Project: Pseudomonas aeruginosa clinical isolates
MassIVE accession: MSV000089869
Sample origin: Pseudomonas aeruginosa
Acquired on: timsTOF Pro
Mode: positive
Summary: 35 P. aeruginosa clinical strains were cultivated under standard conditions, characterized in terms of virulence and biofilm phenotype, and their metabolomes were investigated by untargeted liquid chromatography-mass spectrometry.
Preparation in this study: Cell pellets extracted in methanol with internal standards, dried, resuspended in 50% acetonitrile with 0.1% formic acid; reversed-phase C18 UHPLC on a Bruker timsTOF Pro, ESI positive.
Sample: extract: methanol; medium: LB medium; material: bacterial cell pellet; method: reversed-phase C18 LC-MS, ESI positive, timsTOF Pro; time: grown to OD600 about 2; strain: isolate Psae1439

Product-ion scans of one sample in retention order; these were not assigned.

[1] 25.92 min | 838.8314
m/e	Intensity
226.9521	1000
90.9773	867
158.9632	391
362.9278	308
430.9188	204
294.9409	154
162.0492	116
292.9323	94
274.1648	83
434.0151	81
298.0239	77
147.0692	75
347.1548	75
174.1294	71
227.0321	67
200.1401	64
791.6987	64
836.7799	60
198.1257	58
315.1925	58
413.3171	58
428.9022	56
463.2091	52
477.3264	50
511.8426	50
727.5634	50
702.8628	46
771.4800	46

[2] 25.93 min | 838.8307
m/e	Intensity
226.9526	1000
90.9769	857
362.9260	594
158.9640	374
430.9109	282
294.9413	141
498.9021	97
836.5613	92
227.9571	78
836.8027	76
826.6984	63
224.9677	59
280.9740	55
173.1109	54
130.1650	52
156.9558	51
232.0749	49
292.9280	49
363.9284	49
390.2842	49
158.0949	48
836.7800	46
287.1569	44
837.0823	44
132.0039	41
172.0300	40
194.1151	40
284.0477	40

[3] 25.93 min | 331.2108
m/e	Intensity
331.2102	1000
174.1283	159
171.1033	108
158.0952	104
98.9829	93
58.9939	80
299.1515	80
117.0580	79
316.1667	77
134.0988	68
264.1149	66
301.1695	64
183.0551	60
179.0657	59
144.0746	55
124.0853	53
315.1923	51
90.9763	46
194.1182	42
284.1227	40
285.1426	38
249.1104	35
286.1553	29
312.1369	29
241.1122	26

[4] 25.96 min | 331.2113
m/e	Intensity
331.2129	1000
134.0972	187
315.1846	115
157.0877	110
300.1529	92
94.0726	88
265.1035	83
195.1175	79
144.0832	77
218.0922	74
194.1139	72
259.1279	72
298.1382	70
158.0947	65
182.0951	63
93.0566	61
184.1123	59
136.0081	56
185.1156	56
262.1618	52
145.0771	47
286.1481	47
263.1983	43
222.1242	41
209.1095	34
261.1552	34
172.1086	32

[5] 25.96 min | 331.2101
m/e	Intensity
331.2112	1000
315.1852	180
98.9838	152
155.0746	109
285.1315	102
158.0945	88
275.1253	88
316.1873	78
300.1673	71
171.1043	69
301.1656	69
258.1302	62
156.0835	59
259.1301	59
157.0893	57
286.1505	55
299.1555	55
194.1114	52
287.1563	50
256.9577	47
305.8615	43
223.1383	38

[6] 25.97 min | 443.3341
m/e	Intensity
443.3338	1000
307.2245	76
287.1617	71
121.0880	68
129.0926	61
90.9773	58
145.1056	58
122.0927	56
369.1975	56
272.1411	55
244.1124	50
441.3006	50
275.1122	48
227.0320	47
247.0958	47
185.1172	45
113.1072	43
226.9536	43
174.1331	40
129.0656	37
330.3306	34
236.1419	32
275.1698	31
161.1216	29
271.1532	29

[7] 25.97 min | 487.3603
m/e	Intensity
487.3594	1000
81.0187	141
194.1150	131
165.1119	125
90.9794	72
158.9637	72
433.7381	35
210.1230	34
164.1038	32
226.9543	31
80.9476	29
306.2421	29
340.0896	29
164.9191	27
322.2125	27
205.0942	25
216.9203	25
260.1482	25
263.1704	24
352.2470	24
188.1212	23
195.1174	23
290.1867	23
111.0838	23
225.1089	23
384.2673	23
421.2949	23
485.4881	23

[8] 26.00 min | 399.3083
m/e	Intensity
399.3088	1000
90.9762	159
194.1176	115
154.0685	74
178.0930	71
94.0280	63
177.0259	63
164.0776	60
333.0940	58
287.1227	55
144.0784	53
314.1894	53
339.1873	50
340.1904	50
137.0811	41
158.0947	41
263.0554	39
290.1604	39
236.1229	38
367.1739	38
242.8937	35
57.0679	33
187.0843	33
158.9646	31
383.2509	31
136.0741	30
165.1127	30
228.0854	30

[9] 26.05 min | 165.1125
m/e	Intensity
124.0862	1000
120.0794	229
79.0543	118
116.0609	68

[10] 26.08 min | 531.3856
m/e	Intensity
531.3867	1000
90.9768	81
224.1412	73
158.9640	67
226.9515	57
269.9950	56
529.4586	53
163.0708	51
216.1723	49
184.1161	48
259.0526	48
83.0081	46
446.3756	41
209.1232	39
162.1293	38
208.1137	38
221.1298	38
259.1234	37
390.3153	37
266.1019	35
318.1290	35
306.2202	33
332.1475	33
515.4443	33
185.0766	32
514.4446	32
250.9937	31
363.1963	31

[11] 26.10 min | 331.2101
m/e	Intensity
331.2098	1000
299.1642	101
240.2704	97
273.1411	97
58.0632	93
99.0418	93
194.1156	89
287.1545	84
128.9555	80
301.1691	80
232.0514	74
238.1602	74
81.0696	72
309.6752	70
118.0687	68
143.0733	68
241.1069	61
134.0970	57
196.1060	57
107.0500	55
291.1120	55
171.1011	51
273.1062	49
184.1129	46
144.0778	42
262.1588	42
300.1619	42
159.0993	38

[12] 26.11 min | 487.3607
m/e	Intensity
487.3595	1000
165.1141	153
194.1160	144
90.9768	117
150.0883	109
210.1118	103
204.0902	64
226.9525	52
279.2006	44
220.1308	43
170.0932	42
62.9808	41
150.0397	41
123.0659	40
129.9859	40
94.0264	39
345.2061	39
80.9468	38
201.0477	35
445.3533	35
180.1006	34
470.3777	32
238.1597	31
190.1056	28
175.1377	27
217.0844	27
281.9938	27
380.1307	27

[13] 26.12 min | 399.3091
m/e	Intensity
399.3083	1000
81.0180	232
156.9536	82
183.1013	82
70.0645	79
271.2240	71
384.9978	67
94.0251	66
134.0987	64
133.9903	61
174.1293	59
378.2048	59
180.0797	58
121.0488	56
173.1238	56
345.2327	56
359.2209	56
67.0030	53
167.0333	51
384.2297	49
263.9539	48
90.9774	46
108.0430	46
251.1427	43
252.1204	43
262.0759	36
352.2032	36
165.0698	35

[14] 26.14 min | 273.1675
m/e	Intensity
273.1694	1000
172.0773	124
145.0521	100
186.1277	87
58.0655	76
159.0694	74
177.1283	67
255.1549	54
172.9857	52
120.0458	41

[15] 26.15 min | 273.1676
m/e	Intensity
273.1676	1000
172.0760	146
130.0652	113
159.0663	95
82.0384	73
172.9894	73
160.0709	69
66.0325	63
258.1400	57
131.9603	55
103.9547	53
147.0657	53
183.1121	42

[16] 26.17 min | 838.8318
m/e	Intensity
90.9762	1000
226.9521	868
158.9642	220
362.9271	218
430.9123	174
176.0658	116
325.0005	84
498.9003	77
804.8304	64
195.1170	62
227.9554	60
159.9674	58
294.9395	57
275.1166	55
173.1073	51
225.2550	51
836.7956	51
158.0989	50
804.5870	48
474.4128	47
85.1032	45
101.0715	44
175.1131	41
309.1483	41
501.9813	41
507.4199	41
212.9799	40
612.4138	40

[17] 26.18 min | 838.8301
m/e	Intensity
90.9765	1000
226.9522	923
362.9248	372
158.9642	288
430.9164	232
294.9389	155
174.1272	90
566.8877	78
814.9065	72
161.9696	65
270.9925	65
162.0494	62
148.0462	60
180.0985	60
836.5885	60
59.0476	55
199.1373	55
805.5784	55
356.2176	53
362.9735	53
384.2088	53
550.5502	53
768.8563	50
194.0217	48
243.0926	48
313.2006	48
327.1534	48
360.1720	48

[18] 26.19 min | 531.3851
m/e	Intensity
531.3869	1000
158.9636	92
191.0298	71
192.0292	50
234.1288	49
226.9565	44
305.2096	40
264.1754	39
189.1023	38
374.2867	38
248.1490	37
334.2500	37
236.1442	36
197.1143	35
237.1430	35
353.2038	33
227.9535	32
376.3050	32
406.3442	32
449.3773	32
292.2086	31
118.0665	30
184.1096	30
213.1448	30
500.2805	30
90.9778	29
102.1279	29
265.1857	29

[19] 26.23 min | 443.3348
m/e	Intensity
443.3355	1000
101.0712	132
71.0840	74
68.0564	64
165.0517	64
306.1353	61
344.1534	60
398.1912	58
270.1483	50
332.1309	50
158.9667	45
108.0820	42
424.3929	40
170.9649	39
238.9587	39
149.1211	37
287.1591	37
375.2974	37
220.1084	34
367.2218	34
261.1298	32
414.4053	31
330.2024	29

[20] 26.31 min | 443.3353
m/e	Intensity
443.3358	1000
367.2164	78
309.1419	72
121.0901	52
132.0793	52
83.0872	50
198.1250	49
170.9696	47
328.2036	46
246.0901	45
310.1441	45
202.1585	43
101.0715	42
196.1009	42
170.9835	40
195.0998	40
187.1082	37
208.1130	37
376.2472	37
235.1703	32
401.2888	32
232.1134	30
306.2477	30
199.1309	26

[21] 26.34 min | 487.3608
m/e	Intensity
487.3598	1000
81.0181	128
165.1137	107
90.9767	86
194.1174	77
216.9212	68
150.0900	58
46.0638	54
256.2021	48
154.0766	44
217.0819	43
165.1426	40
97.0671	39
94.0263	38
253.1815	38
485.3221	38
157.0796	37
192.0973	37
101.0718	36
306.2374	34
449.3774	34
217.0514	32
218.1917	31
295.2379	27
99.0434	26
365.3119	26
222.1304	24
457.3688	24

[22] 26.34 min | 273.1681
m/e	Intensity
273.1674	1000
159.0675	115
172.0741	107
160.0681	102
59.0597	88
206.0699	79
130.0663	74
144.9882	69
133.0577	62
70.0631	60
229.0892	59
115.0572	52
172.9901	41
117.0514	40
230.1408	40
214.1060	34

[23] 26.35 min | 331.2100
m/e	Intensity
331.2091	1000
158.0958	135
217.0795	124
281.1496	104
316.1946	104
171.1065	102
169.0839	97
298.1537	95
301.1702	95
284.2612	88
101.0713	86
195.1192	86
194.1163	82
286.1437	82
285.1369	79
60.0805	75
196.1119	75
258.1276	71
137.1324	62
289.0939	62
271.1264	60
299.1468	60
315.1844	57
231.0995	55
156.0790	53
170.0932	46
259.1185	46
256.1146	44

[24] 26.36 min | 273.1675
m/e	Intensity
273.1672	1000
78.0404	84
135.0623	79
237.1816	77
130.0661	71
117.0680	68
62.9270	65
131.9620	62
190.9973	62
158.0585	58
205.0464	58
161.0972	55
172.0759	50
174.9863	49
225.1612	46
159.0672	41
242.1422	35

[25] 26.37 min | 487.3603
m/e	Intensity
487.3613	1000
165.1117	202
226.9521	177
194.1155	126
81.0190	117
374.2825	95
136.0738	54
62.9830	50
367.6902	50
87.0428	43
353.1894	43
187.0867	39
195.1142	38
290.1041	38
307.2444	38
195.1263	37
294.2235	37
90.9761	36
227.9545	36
351.0433	36
420.3342	36
194.0979	35
177.1008	33
332.1984	33
273.1552	32
158.9647	31
223.1356	28
352.2474	28

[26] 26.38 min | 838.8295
m/e	Intensity
90.9768	1000
226.9511	968
362.9228	402
430.9143	353
158.9662	288
294.9407	184
498.9055	135
162.0534	112
156.9514	110
227.9578	108
836.7769	104
156.9833	89
179.1070	89
496.8920	87
784.5005	76
697.9227	72
355.2216	66
836.2443	66
793.0139	63
256.9626	61
387.1905	61
402.2196	61
174.1277	59
503.3209	59
134.0949	57
188.1425	57
304.1528	57
432.3713	57

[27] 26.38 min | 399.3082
m/e	Intensity
399.3076	1000
81.0189	127
129.9897	96
164.1033	87
198.1274	72
167.0655	70
94.0264	67
101.0703	67
217.1070	66
303.1024	56
259.1182	49
90.9764	46
265.1898	43
252.1183	37
170.1006	34
381.2040	26
356.1852	23

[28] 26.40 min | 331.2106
m/e	Intensity
331.2099	1000
316.1863	106
158.0961	99
301.1662	99
315.1847	92
156.0786	77
195.1040	77
245.1225	77
194.1177	74
299.1560	74
285.1371	70
243.1048	68
156.9533	63
157.0915	63
93.0702	61
258.2457	61
274.1385	54
171.1003	52
259.1336	52
98.9853	47
161.0435	45
300.1595	36
128.9517	32

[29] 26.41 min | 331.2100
m/e	Intensity
331.2115	1000
194.1147	154
157.0878	112
171.1074	105
158.0986	95
301.1720	75
286.1458	71
240.2696	70
159.0413	68
144.0782	64
275.0991	62
265.1058	59
164.0695	48
208.1152	48
300.2161	48
285.1336	43
187.0331	41
198.1273	41
315.1895	41
284.2592	38
264.7049	34
302.1753	34
196.1341	32

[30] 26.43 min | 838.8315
m/e	Intensity
90.9767	1000
226.9533	557
362.9289	304
158.9639	264
430.9148	234
294.9403	203
227.9550	103
387.1910	98
162.0512	93
92.9810	92
82.0377	78
174.1249	74
198.1279	68
171.0966	57
96.0802	55
156.9551	55
292.9293	55
498.8961	55
774.6558	55
363.1493	52
726.1639	52
836.7534	51
481.3103	49
485.4595	49
806.7089	49
91.9800	46
199.1353	46
311.1824	46

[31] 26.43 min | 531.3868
m/e	Intensity
531.3876	1000
529.4579	152
90.9774	140
226.9526	83
158.9651	82
238.1576	76
291.2805	73
111.1188	67
134.0994	67
291.1921	67
235.1249	64
280.2090	64
62.9814	62
110.1039	62
252.1328	62
494.3741	60
83.0844	59
361.2792	59
416.3248	59
101.0700	57
214.1548	57
59.0600	55
334.2617	53
419.3512	51
348.2615	50
182.0917	48
320.2381	46
336.2728	46

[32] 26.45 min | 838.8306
m/e	Intensity
90.9767	1000
226.9512	779
430.9130	364
362.9274	284
158.9639	150
294.9403	116
498.8990	110
156.9525	93
387.2373	69
91.9833	59
102.1011	56
239.1694	54
805.0926	53
274.0728	51
400.7901	51
296.9937	48
174.1281	44
165.1107	42
330.2223	42
224.9429	41
228.9490	41
315.1839	41
363.9344	41
634.8810	41
270.2213	39
682.5475	39
836.5742	39
240.1763	36

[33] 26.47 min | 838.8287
m/e	Intensity
90.9771	1000
226.9523	738
362.9265	308
430.9160	275
294.9386	189
158.9646	187
156.9533	102
498.9032	79
262.1263	76
294.9555	76
184.9794	69
836.7929	66
467.7200	54
153.0900	52
185.0959	52
222.1299	52
129.9913	51
243.1613	51
273.0317	51
459.3820	51
566.8879	49
816.9238	49
837.0367	49
71.0854	48
92.9794	48
90.0336	46
836.5848	46
796.6628	45

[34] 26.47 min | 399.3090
m/e	Intensity
399.3089	1000
81.0183	198
96.0373	59
90.9806	52
164.9216	50
165.1131	44
98.0988	42
184.1105	42
73.0664	36
183.1016	34
74.0970	33
166.1154	31
122.0573	30
282.1307	30
219.0888	25
174.9408	22
378.2148	21
184.1264	20
194.1156	20

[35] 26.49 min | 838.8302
m/e	Intensity
90.9762	1000
226.9520	917
362.9260	357
158.9647	259
430.9143	191
294.9388	162
156.9528	93
174.1285	75
296.9455	75
347.1604	63
379.2106	63
185.0579	57
288.1509	53
566.8925	52
165.0527	50
221.9210	49
191.1276	48
161.0541	46
141.0690	45
387.1911	45
224.1460	44
602.5609	44
177.0531	42
287.1543	42
818.5388	42
805.0761	41
81.0312	40
219.0238	40

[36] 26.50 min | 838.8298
m/e	Intensity
90.9770	1000
226.9514	895
362.9290	474
294.9410	241
158.9664	239
430.9157	213
198.1283	191
498.9050	130
431.9137	111
227.9512	76
99.1160	74
175.0340	70
413.2256	63
144.0799	61
174.1380	61
418.9534	59
430.9527	57
580.5756	57
286.1430	54
504.9603	54
162.0501	52
298.0261	52
345.1979	50
685.6390	50
224.9442	48
233.0912	48
176.0646	46
364.2307	46

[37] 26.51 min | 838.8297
m/e	Intensity
226.9519	1000
90.9775	906
430.9147	329
362.9260	211
294.9381	129
162.0497	118
158.9612	108
498.9044	88
156.9554	74
71.0849	71
386.1766	68
159.9661	65
288.1750	65
365.1886	64
97.0995	59
238.1568	58
200.1473	56
190.0149	55
175.1277	53
637.9704	50
67.0154	47
808.6229	47
227.0251	45
378.3122	45
130.1596	44
295.9432	44
113.1325	42
174.1295	42

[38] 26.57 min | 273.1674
m/e	Intensity
273.1676	1000
159.0671	125
172.0755	116
177.0049	116
217.0812	86
199.0881	84
157.0910	82
124.0883	77
133.9595	65
140.0329	64
218.9919	62
175.1111	58
130.0662	52
113.0574	41
109.1041	36
231.0712	36

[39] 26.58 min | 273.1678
m/e	Intensity
273.1685	1000
172.0742	149
159.0689	135
99.0446	93
147.0582	81
151.0880	79
74.0619	77
60.0431	70
107.0886	68
205.0161	64
227.0749	64
180.0816	60
258.1245	56
227.1284	52
176.9862	43
158.0590	39
172.9881	37
133.9891	31
160.0790	31
94.9187	29

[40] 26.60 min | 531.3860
m/e	Intensity
531.3859	1000
529.4589	85
261.0294	82
158.9627	80
90.9759	78
175.0365	73
374.2868	66
224.1438	64
226.9482	64
294.2217	64
529.3698	64
199.1332	62
159.1164	60
173.0992	60
112.1095	59
186.1273	59
263.1578	59
159.9657	55
248.1442	55
192.9520	51
318.2210	51
182.1023	46
496.8325	46
208.1108	44
250.1626	44
306.2210	44
430.3497	44
503.3438	44

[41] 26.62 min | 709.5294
m/e	Intensity
709.5311	1000
90.9759	58
158.9626	49
57.0313	48
389.2185	41
707.6267	41
575.4062	38
680.5912	38
280.1310	36
115.0751	35
259.1024	35
293.1361	35
331.2149	35
669.4368	35
231.0973	34
233.0365	34
311.3311	34
119.0636	32
174.1279	32
271.1512	32
680.4701	32
69.0682	31
255.1620	31
244.0490	30
302.1636	30
71.0851	29
81.0704	29
219.0208	29

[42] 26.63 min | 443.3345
m/e	Intensity
443.3346	1000
144.0820	106
101.0734	91
174.1288	79
116.0548	77
239.0240	75
238.1553	73
241.0606	72
243.1947	64
288.1771	64
105.0700	62
198.1318	60
173.0106	56
227.0268	56
308.1901	54
344.2431	54
313.1754	52
157.0889	46
261.1348	46
307.1535	46
332.0795	46
279.1783	43
247.1264	39
383.1776	39
88.0209	37
412.2471	33
396.3740	31
330.1317	29

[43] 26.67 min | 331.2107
m/e	Intensity
331.2117	1000
299.1538	215
194.1161	177
171.1109	133
316.1813	110
77.0004	97
301.1645	95
117.0727	87
158.0964	79
195.1169	79
271.0874	74
187.0987	72
288.0840	72
224.1440	69
286.1431	62
238.1572	56
272.1464	56
291.2236	51
300.1542	49
260.1354	46
261.1552	46

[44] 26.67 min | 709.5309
m/e	Intensity
709.5279	1000
158.9624	98
707.7236	95
362.9196	75
181.1009	62
113.1317	60
430.9485	54
519.3371	54
101.0712	53
430.9101	53
226.9496	50
197.2263	48
356.0013	45
369.2971	44
291.1971	42
530.9697	42
100.1202	41
242.9235	41
623.3876	41
632.3805	38
71.0841	36
198.1173	35
371.1642	35
505.3366	35
164.9199	32
707.4846	32
496.9653	30
436.9624	29

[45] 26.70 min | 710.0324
m/e	Intensity
710.0316	1000
708.4959	166
226.9512	58
245.1396	51
436.9986	49
243.0629	46
209.0749	44
189.0511	39
369.0591	37
379.3122	37
576.3847	37
187.0886	36
609.9377	36
115.0772	35
57.0678	33
313.2014	33
611.5429	33
129.9842	31
141.0877	30
163.0553	30
175.0325	30
273.0471	30
174.9333	29
279.0819	29
609.5988	29
641.4990	29
666.4398	29
678.4566	29

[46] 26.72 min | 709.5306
m/e	Intensity
709.5293	1000
90.9784	58
209.0775	52
59.0491	49
364.1717	43
281.1553	41
174.1245	39
85.1006	38
368.2082	37
608.3691	33
707.6268	33
175.0339	32
265.1365	29
132.9855	28
178.1561	28
431.1997	28
552.4595	27
185.0598	26
226.9494	26
678.4523	26
516.4517	25
523.3559	25
607.3750	25
691.3716	25
669.5941	24
112.0771	23
189.0531	23
282.1355	23

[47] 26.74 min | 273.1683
m/e	Intensity
273.1673	1000
159.0657	195
130.0675	88
184.1277	73
120.0456	65
230.1434	63
172.9854	57
256.1171	57
93.0584	56
192.0664	56
172.0798	43
174.0605	42
149.9704	37
173.0782	37
256.1676	34

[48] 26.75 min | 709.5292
m/e	Intensity
709.5283	1000
686.1192	45
707.4844	45
707.7212	42
86.1094	39
176.1062	37
97.1018	34
232.0922	34
641.4625	33
184.9833	31
265.1012	31
417.2487	31
362.9280	26
162.0562	25
174.1292	25
176.0627	25
298.9743	24
172.0348	23
678.4601	23
90.9773	21
190.1194	21
356.8900	21
608.3568	21
101.0748	20
226.9501	20
371.0648	19
158.9647	18
572.8238	18

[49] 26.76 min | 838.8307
m/e	Intensity
90.9771	1000
226.9518	917
430.9145	338
362.9249	305
174.1267	197
158.9640	178
294.9365	161
836.7940	109
67.0147	80
431.9143	78
364.0100	67
159.9716	65
186.1272	64
208.1114	64
818.8168	62
184.9770	60
632.2869	59
279.1843	57
568.8808	57
132.0808	55
428.9043	54
210.0512	52
73.0458	51
377.1718	44
498.8951	44
330.2049	42
330.2199	42
190.1227	39

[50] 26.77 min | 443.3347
m/e	Intensity
443.3347	1000
173.0800	82
262.0728	80
74.0947	77
125.9841	72
107.0841	70
205.1961	70
246.1296	59
132.1027	58
218.1432	54
69.0672	51
160.1110	51
238.9539	51
199.1311	43
357.1913	42
385.1729	42
439.4192	42
134.0969	40
209.1142	40
250.1575	35
258.1332	35
261.1508	34
386.3755	29
309.1257	26
410.2344	24

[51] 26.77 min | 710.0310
m/e	Intensity
710.0312	1000
708.4905	340
226.9516	158
165.0157	135
708.2061	130
90.9797	127
552.4568	105
265.9684	103
308.2064	103
158.9647	97
300.9933	82
603.4077	80
347.1635	78
704.3130	78
445.2807	75
429.2853	72
495.2686	67
575.8534	65
411.2719	62
128.9535	60
171.1007	60
216.9248	57
231.1668	57
344.2050	57
365.0024	55
114.1357	52
708.1601	52
83.0098	47
